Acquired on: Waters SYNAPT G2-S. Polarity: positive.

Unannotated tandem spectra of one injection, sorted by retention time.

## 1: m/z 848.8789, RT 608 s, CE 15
big peaks: m/z 62.0334, 773.9704
mid-size peaks: m/z 847.1533, 830.6244, 682.1636, 833.0603, 800.7320, 682.0303, 120.0800, 843.3369, 695.8843, 846.9479, 820.7174, 769.1635, 822.0264, 238.8905, 750.2166, 821.9262

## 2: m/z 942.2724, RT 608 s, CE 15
big peaks: m/z 899.9389, 690.0420, 504.7153, 926.6307, 857.6829
mid-size peaks: m/z 784.0685, 878.8755, 940.3016, 283.1555, 909.0534, 931.2187, 905.3085, 916.9236, 895.5038, 923.7240, 807.2178, 761.7407, 800.0109

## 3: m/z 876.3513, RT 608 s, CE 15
big peaks: m/z 770.4803, 864.7433, 824.6415, 854.1600
mid-size peaks: m/z 539.9102, 813.8356, 869.2300, 622.3017, 748.6851, 808.6155, 729.0178, 842.1122, 226.1177, 828.9089, 799.3630, 844.6180, 858.2023, 753.0671

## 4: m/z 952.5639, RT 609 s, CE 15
big peaks: m/z 938.6120, 811.9703, 947.3971, 932.1276, 888.6584, 927.6677, 941.1065, 943.5978, 877.1854
mid-size peaks: m/z 802.0406, 927.3179, 861.9272, 914.0532, 911.9355, 947.3396, 829.5886, 816.0258, 866.3859

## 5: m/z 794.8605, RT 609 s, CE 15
big peaks: m/z 620.8420, 727.2689, 737.0596
mid-size peaks: m/z 610.9618, 377.2874, 689.0813, 770.7900, 731.2249, 684.2484, 427.8457, 617.7737, 599.3113, 772.6782, 646.9672, 594.0079, 771.7052, 515.7599, 691.6830

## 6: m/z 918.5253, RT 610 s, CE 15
big peaks: m/z 778.1557, 733.5944, 913.4789, 790.2879, 701.1754, 899.6030, 750.6144, 902.0513, 874.6273, 248.9974, 851.4553
mid-size peaks: m/z 842.7403, 835.4576, 909.0360, 805.5978, 909.9530, 825.9036, 892.1561

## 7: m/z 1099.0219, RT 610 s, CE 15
big peaks: m/z 893.3657, 1052.5082, 1087.5604, 1076.1066, 1086.3904, 941.6861, 901.3754, 873.4332, 728.3923, 976.7259, 949.5219
mid-size peaks: m/z 573.6448, 1063.1927, 1046.8148, 1093.4733, 743.7576, 909.6334, 1093.0743

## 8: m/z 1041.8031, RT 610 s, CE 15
big peaks: m/z 814.8050, 393.7337, 1010.7554, 929.4843, 784.8522, 1041.8086, 883.0609, 986.2834, 1024.2058, 804.0061, 900.0937
mid-size peaks: m/z 979.8589, 951.2340, 592.6302, 1033.9191, 1025.4166, 1034.6172, 976.5107

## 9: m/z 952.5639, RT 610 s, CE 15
big peaks: m/z 715.3654, 842.7720, 232.8956, 817.4404, 821.0787, 792.4261, 794.0204, 819.9301
mid-size peaks: m/z 910.8887, 753.5791, 939.6747, 896.0809, 901.4431, 761.7872, 832.4158, 952.5623, 901.4738, 738.3611

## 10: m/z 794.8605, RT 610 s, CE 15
big peaks: m/z 701.0308, 784.2400, 745.9990, 576.3614, 86.0978, 699.7180, 686.3643, 759.2498, 676.3369, 793.2553, 775.4848, 661.2824, 662.6031, 771.7586, 115.0879, 735.8969, 140.0710, 222.1305

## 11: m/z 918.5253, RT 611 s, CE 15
big peaks: m/z 750.1345, 815.9403, 660.1187, 120.0813, 840.8000, 792.4200, 842.8291, 777.1460, 656.3450, 764.2506, 880.7334, 882.8881, 711.8835, 740.7788, 885.0245
mid-size peaks: m/z 463.7325, 86.0961, 874.6815

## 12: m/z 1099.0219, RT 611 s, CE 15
big peaks: m/z 285.8831
mid-size peaks: m/z 821.4997, 946.3074, 1026.3446, 1095.5328, 1052.3987, 998.6529, 1097.2306, 1056.3054, 1026.2195, 709.3575, 1011.4298, 853.3821, 904.0479, 864.1421
small peaks: m/z 883.8273, 709.1849, 949.1373

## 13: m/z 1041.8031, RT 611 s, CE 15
big peaks: m/z 959.3428, 1007.5450, 719.3953, 732.1924, 738.7874, 990.5195, 949.9837, 838.8925, 568.3028, 1036.8167, 952.1509, 901.1765
mid-size peaks: m/z 591.3035, 1006.7178, 1039.6708, 1025.3143, 948.9190, 444.8832

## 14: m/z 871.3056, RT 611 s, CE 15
big peaks: m/z 838.3129, 738.2504
mid-size peaks: m/z 109.0593, 729.9339, 94.8550, 857.7225, 71.0125, 869.4382, 81.9937, 857.0191, 779.6387, 857.8287, 52.0663, 853.9033, 793.2691, 812.0807, 847.0451, 168.0950

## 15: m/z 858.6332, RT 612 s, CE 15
big peaks: m/z 809.9912, 838.5136, 833.1690, 799.7917, 773.5072
mid-size peaks: m/z 739.6436, 700.0416, 769.4177, 727.5634, 732.9178, 741.7827, 793.1680, 845.7260, 791.6080, 392.7168, 479.1752, 789.1257, 636.3538

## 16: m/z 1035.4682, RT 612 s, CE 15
big peaks: m/z 347.3256
mid-size peaks: m/z 813.1596, 200.1825, 797.2688, 843.2798, 872.6786, 838.8577, 757.1133, 892.9695, 1025.9987, 1030.1796, 860.9457, 992.8536, 521.6166, 956.5728, 612.0190, 823.7040, 855.2186

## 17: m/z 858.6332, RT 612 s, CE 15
big peaks: m/z 831.5809, 806.1932, 805.0455, 704.2053, 711.8763, 810.4056, 842.2569, 670.5560, 809.4510, 469.2946, 150.9046, 554.9651, 788.8185, 733.9464, 815.4039, 819.4341, 804.5929, 531.5278

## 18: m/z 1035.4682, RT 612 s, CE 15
big peaks: m/z 1015.7975, 931.9069, 1013.5009, 1029.7472, 987.9927
mid-size peaks: m/z 991.6622, 1023.4974, 904.6987, 888.8340, 977.9669, 837.9441, 887.8694, 911.0272, 921.1757, 1030.1718, 797.3866, 932.4558, 979.4910

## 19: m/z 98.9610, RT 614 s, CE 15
big peaks: m/z 98.9854

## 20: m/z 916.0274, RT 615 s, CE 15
big peaks: m/z 808.5599, 838.8078, 900.1511, 614.3235, 736.4106, 724.9951, 829.5633, 852.8752, 882.7123, 789.7120
mid-size peaks: m/z 874.9632, 673.3450, 869.8275, 887.7982, 850.1085, 884.7013, 850.7000, 696.6511

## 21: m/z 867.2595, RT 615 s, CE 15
big peaks: m/z 777.3879, 862.3315, 834.9795, 754.9008, 777.2477, 821.3856, 803.2767, 742.3735
mid-size peaks: m/z 766.8873, 129.1000, 834.1152, 529.2753, 743.0638, 757.0338, 822.6603, 618.9960, 368.6541, 637.3399

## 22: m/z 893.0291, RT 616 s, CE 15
big peaks: m/z 844.8101, 816.0030, 70.0645, 853.9282, 879.4999, 870.3016, 558.0951
mid-size peaks: m/z 120.0799, 725.8611, 726.7004, 795.0982, 853.0143, 816.7773, 714.8476, 704.1387, 607.2894, 817.5025, 860.5701

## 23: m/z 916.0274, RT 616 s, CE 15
big peaks: m/z 801.0038, 258.1724, 850.7665, 910.8796, 874.0519, 86.0970, 883.7560, 120.0818, 804.5620, 686.1461, 840.8312, 828.4455, 796.7096
mid-size peaks: m/z 348.0686, 600.5127, 847.9028, 887.4564, 607.1830

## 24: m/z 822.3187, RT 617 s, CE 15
big peaks: m/z 606.3166, 742.7302
mid-size peaks: m/z 575.8331, 708.4227, 785.7159, 256.1058, 659.3436, 654.5721, 557.1530, 301.1078, 785.6974, 768.4267, 423.1859, 717.4329, 796.1010, 690.3858, 571.7892, 707.4240

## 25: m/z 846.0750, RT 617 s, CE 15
big peaks: m/z 840.2070, 816.6776, 725.9931, 754.4479, 254.7823
mid-size peaks: m/z 829.4186, 822.2626, 73.9607, 241.1509, 95.9394, 784.8722, 55.9066, 64.9232, 770.3906, 150.0602, 806.1685, 780.4153, 761.3893

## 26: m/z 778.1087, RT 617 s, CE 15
big peaks: m/z 323.3019, 760.0209, 753.8274, 341.3034, 645.8777, 744.7686, 317.1771, 674.9878, 674.1421, 553.6097, 350.2109, 776.3886, 743.8051
mid-size peaks: m/z 183.7820, 86.0964, 407.1913, 84.0456, 601.3268

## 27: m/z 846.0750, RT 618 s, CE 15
big peaks: m/z 826.2015, 757.8051, 773.2104, 671.5894, 815.3943, 841.0172, 183.1513, 785.6603, 186.0824, 645.8613, 748.3985
mid-size peaks: m/z 802.2819, 767.9197, 713.0318, 693.0388, 723.5759, 164.0702, 844.3676

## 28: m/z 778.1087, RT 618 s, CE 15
big peaks: m/z 451.2703
mid-size peaks: m/z 405.9086, 717.4196, 677.3577, 733.7632, 664.7098, 530.2889, 630.8784, 361.3597, 86.0990, 244.0923, 522.7986, 397.2065, 386.2101, 586.2869, 690.0931, 669.3624, 528.7919

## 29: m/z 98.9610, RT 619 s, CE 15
big peaks: m/z 89.6888, 83.2364

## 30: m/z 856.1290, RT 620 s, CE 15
big peaks: m/z 803.9980, 794.0822, 851.0533, 107.8683
mid-size peaks: m/z 810.2674, 725.8876, 799.6318, 847.3789, 70.9791, 526.2300, 433.6730, 842.8040, 852.2017, 742.8005, 853.9380, 714.2576, 92.0171, 191.0842
